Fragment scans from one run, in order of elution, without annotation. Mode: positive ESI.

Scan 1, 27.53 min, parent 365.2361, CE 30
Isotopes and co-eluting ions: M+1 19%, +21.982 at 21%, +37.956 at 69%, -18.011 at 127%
59.060;1000
61.096;645
77.432;606
100.179;630
104.993;647
143.253;636
150.372;589

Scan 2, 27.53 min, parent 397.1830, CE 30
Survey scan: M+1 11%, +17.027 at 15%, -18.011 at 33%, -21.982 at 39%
52.952;812
64.433;949
68.467;917
100.664;1000

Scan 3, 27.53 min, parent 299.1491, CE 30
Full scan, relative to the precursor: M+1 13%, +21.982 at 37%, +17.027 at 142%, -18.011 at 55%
50.626;837
62.769;783
66.958;793
121.763;862
133.619;851
146.535;1000
227.769;806

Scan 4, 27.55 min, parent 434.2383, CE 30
59.060;557
74.096;542
77.948;377
88.112;1000
97.064;527
99.080;355
154.808;362
169.087;483

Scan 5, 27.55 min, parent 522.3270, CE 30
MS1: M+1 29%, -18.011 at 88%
88.112;1000
97.065;959
98.901;610
99.044;674
101.060;620
147.868;574
169.848;566
203.190;655

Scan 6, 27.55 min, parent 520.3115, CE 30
59.060;526
88.112;765
97.065;1000
99.044;512
123.081;503
166.083;467
209.055;550
314.811;409
508.279;476

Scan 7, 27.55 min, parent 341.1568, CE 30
123.080;650
292.061;721
318.257;722
341.154;1000

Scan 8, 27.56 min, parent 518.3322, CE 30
59.060;577
88.112;1000
197.847;455
214.840;410

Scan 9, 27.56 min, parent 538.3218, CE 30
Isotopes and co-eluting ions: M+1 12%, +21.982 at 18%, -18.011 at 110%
86.920;743
97.083;833
113.119;1000
207.226;861
340.699;775

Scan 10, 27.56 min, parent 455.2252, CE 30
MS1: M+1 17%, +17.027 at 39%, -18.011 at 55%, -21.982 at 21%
59.060;1000
86.052;463
148.001;450
197.483;476

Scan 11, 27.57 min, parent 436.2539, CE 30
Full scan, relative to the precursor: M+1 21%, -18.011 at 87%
99.044;1000
200.931;986
232.610;807
250.663;847
283.515;866

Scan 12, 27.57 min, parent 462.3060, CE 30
88.112;1000
97.065;470
115.075;490
169.086;489
260.170;419
307.324;392

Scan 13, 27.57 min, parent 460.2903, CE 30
88.112;1000
102.128;881
119.086;748
192.231;651
198.148;680
213.836;653

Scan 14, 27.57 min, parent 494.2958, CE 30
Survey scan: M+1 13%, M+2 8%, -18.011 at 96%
55.079;751
58.857;606
79.401;700
99.044;1000
171.454;700
235.569;741

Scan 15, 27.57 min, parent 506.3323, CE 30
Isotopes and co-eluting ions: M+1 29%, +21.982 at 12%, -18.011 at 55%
88.112;1000
97.065;265
126.130;252
130.956;312

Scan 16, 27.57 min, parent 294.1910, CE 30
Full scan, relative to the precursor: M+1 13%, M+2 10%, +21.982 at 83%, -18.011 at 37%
50.649;850
63.127;921
78.751;968
87.987;934
89.243;1000
179.961;832

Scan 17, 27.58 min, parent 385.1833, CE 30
59.022;671
59.060;1000
88.112;779
119.896;547
140.869;548
179.104;554
230.283;610
266.119;630

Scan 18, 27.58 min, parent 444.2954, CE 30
52.492;335
88.112;1000
102.127;411
401.379;523

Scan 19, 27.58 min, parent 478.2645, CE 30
59.060;1000
97.065;936
98.086;546
99.044;892
113.059;607
160.110;526
174.825;524
197.139;568

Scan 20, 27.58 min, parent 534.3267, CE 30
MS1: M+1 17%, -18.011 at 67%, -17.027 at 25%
59.060;1000
147.884;717
258.993;782
313.277;739
344.408;748

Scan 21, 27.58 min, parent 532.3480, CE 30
64.081;692
88.112;1000
126.030;710
293.188;779
513.026;806

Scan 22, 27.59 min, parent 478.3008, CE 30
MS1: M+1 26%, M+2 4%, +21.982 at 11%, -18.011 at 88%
59.060;700
88.112;533
95.086;722
97.064;1000
168.874;547
189.134;638
280.175;626
297.991;585

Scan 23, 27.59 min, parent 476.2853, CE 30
58.980;794
74.097;1000
83.086;731
88.112;912
97.065;879
221.172;638

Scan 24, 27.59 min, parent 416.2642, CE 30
59.060;390
75.035;323
76.992;386
88.112;1000
99.045;299
102.127;485
104.119;314
123.080;377
160.955;353

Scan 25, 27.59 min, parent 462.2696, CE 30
55.065;356
88.112;1000
97.065;430
99.044;524
101.060;349
102.127;469
103.005;363
110.034;308
113.060;378

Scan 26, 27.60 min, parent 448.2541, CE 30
85.654;154
88.112;1000
99.044;163
123.081;169

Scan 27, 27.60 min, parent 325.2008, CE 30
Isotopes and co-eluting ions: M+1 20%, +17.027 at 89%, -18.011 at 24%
50.790;767
64.229;912
82.168;774
88.411;796
95.086;765
95.707;771
104.760;1000
230.499;831
246.847;775

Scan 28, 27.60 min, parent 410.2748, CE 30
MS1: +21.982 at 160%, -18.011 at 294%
56.470;875
101.060;1000
251.492;955

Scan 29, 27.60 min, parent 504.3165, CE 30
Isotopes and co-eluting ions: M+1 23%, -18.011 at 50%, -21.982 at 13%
88.112;1000
99.044;650
123.082;519
333.966;513

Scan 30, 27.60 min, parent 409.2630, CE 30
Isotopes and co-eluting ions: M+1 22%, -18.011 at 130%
50.029;687
61.060;842
113.059;1000
216.953;832

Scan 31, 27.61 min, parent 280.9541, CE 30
104.992;1000
111.044;164
137.095;160

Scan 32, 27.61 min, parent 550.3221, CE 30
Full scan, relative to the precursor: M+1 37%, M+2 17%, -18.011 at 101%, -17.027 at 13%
58.630;724
80.489;784
125.421;793
148.117;1000
241.456;849
428.454;839

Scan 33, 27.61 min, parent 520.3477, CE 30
62.934;568
73.899;523
88.112;1000
232.092;621
315.336;509
318.090;523
435.731;436
484.658;470

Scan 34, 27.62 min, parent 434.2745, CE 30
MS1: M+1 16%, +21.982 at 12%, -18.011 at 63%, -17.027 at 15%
59.060;880
74.096;598
88.112;1000
95.086;395
101.060;620
139.131;384

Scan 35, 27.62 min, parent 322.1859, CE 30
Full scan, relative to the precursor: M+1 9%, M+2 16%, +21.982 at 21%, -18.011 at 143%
55.685;997
62.609;969
66.547;924
78.868;1000
86.135;980
91.316;885

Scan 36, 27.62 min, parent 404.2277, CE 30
59.060;324
88.112;1000
95.918;323
99.137;323
104.089;347
157.846;335
169.180;362

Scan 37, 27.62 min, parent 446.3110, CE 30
59.060;512
60.040;482
88.112;1000
102.128;460
103.018;361
137.096;357
230.088;325

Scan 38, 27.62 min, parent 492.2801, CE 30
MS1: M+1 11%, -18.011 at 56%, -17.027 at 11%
56.128;566
59.060;809
74.096;523
88.112;1000
131.595;506
139.470;618
152.677;527

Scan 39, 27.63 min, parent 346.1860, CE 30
59.455;654
67.054;708
73.551;588
79.208;642
88.112;1000
157.521;590
235.803;570

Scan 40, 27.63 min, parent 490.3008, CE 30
52.388;283
54.240;290
88.112;1000
151.469;304
221.515;406

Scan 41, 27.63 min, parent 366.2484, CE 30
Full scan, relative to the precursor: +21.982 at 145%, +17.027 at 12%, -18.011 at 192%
61.221;811
77.002;895
97.065;843
121.625;786
146.947;996
154.770;978
342.626;1000

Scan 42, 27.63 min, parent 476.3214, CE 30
50.982;454
59.060;546
82.088;458
88.112;1000
99.043;579
123.081;534
287.187;538
310.977;470
374.834;520

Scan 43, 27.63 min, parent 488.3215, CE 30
88.112;1000
99.044;485
314.906;406
420.222;473

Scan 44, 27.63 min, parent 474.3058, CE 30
59.060;570
72.941;328
88.112;1000
106.119;352
250.033;343

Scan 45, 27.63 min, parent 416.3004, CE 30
88.112;1000
120.026;321
143.125;302
158.930;278
177.203;294

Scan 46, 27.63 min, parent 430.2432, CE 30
65.340;451
71.724;501
76.200;406
88.112;1000
91.639;419
96.293;401
97.618;426

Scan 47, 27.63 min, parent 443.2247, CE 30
59.060;1000
88.112;880
194.956;713
215.906;708
220.811;732
291.341;734
295.848;805
299.848;799

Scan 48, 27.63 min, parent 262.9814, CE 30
104.992;1000
113.060;311
132.139;315
159.140;236

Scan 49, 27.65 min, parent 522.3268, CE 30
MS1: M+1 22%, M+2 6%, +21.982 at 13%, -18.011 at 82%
72.943;670
88.112;1000
97.065;967
99.044;883
123.080;864

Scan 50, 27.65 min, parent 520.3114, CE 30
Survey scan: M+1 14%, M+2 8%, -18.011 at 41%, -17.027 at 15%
58.890;655
60.907;688
97.064;1000
116.972;708
127.950;723

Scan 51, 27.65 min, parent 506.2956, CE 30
71.916;342
88.112;1000
97.065;654
99.044;354
113.060;331
123.080;305
165.134;319
236.281;337

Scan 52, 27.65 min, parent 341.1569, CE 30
209.081;520
341.157;1000

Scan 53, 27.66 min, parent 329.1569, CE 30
98.957;783
211.916;1000
288.982;934
293.341;817

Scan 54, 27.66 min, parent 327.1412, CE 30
70.494;881
82.908;938
115.691;815
118.405;902
124.342;831
222.517;1000
233.747;882

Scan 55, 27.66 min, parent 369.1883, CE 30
51.351;851
66.051;847
70.428;878
73.787;952
93.679;1000
113.992;850
179.302;930
195.513;963

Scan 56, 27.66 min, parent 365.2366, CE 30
60.149;904
62.117;1000
153.666;958

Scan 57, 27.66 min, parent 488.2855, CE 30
68.946;432
88.112;1000
123.081;479
165.990;439
241.012;429
440.675;414
467.286;402

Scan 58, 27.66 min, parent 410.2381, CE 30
85.522;937
127.395;1000

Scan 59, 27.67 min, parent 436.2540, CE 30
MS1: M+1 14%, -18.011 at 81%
63.851;613
64.857;810
69.258;729
99.044;1000
325.827;597
431.677;655

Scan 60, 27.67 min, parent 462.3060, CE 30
59.060;325
88.112;1000
99.080;293
101.060;287
102.128;401
162.094;306
271.200;313

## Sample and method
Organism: Caenorhabditis elegans
Mass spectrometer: Thermo Orbitrap ID-X Tribrid
Genotype: wild type
Time: day 1 adult
Method: positive mode lipidomics, C18
Medium: NGM plates with OP50, 51 mM NaCl
Material: whole worms (day 1 adults)
Sample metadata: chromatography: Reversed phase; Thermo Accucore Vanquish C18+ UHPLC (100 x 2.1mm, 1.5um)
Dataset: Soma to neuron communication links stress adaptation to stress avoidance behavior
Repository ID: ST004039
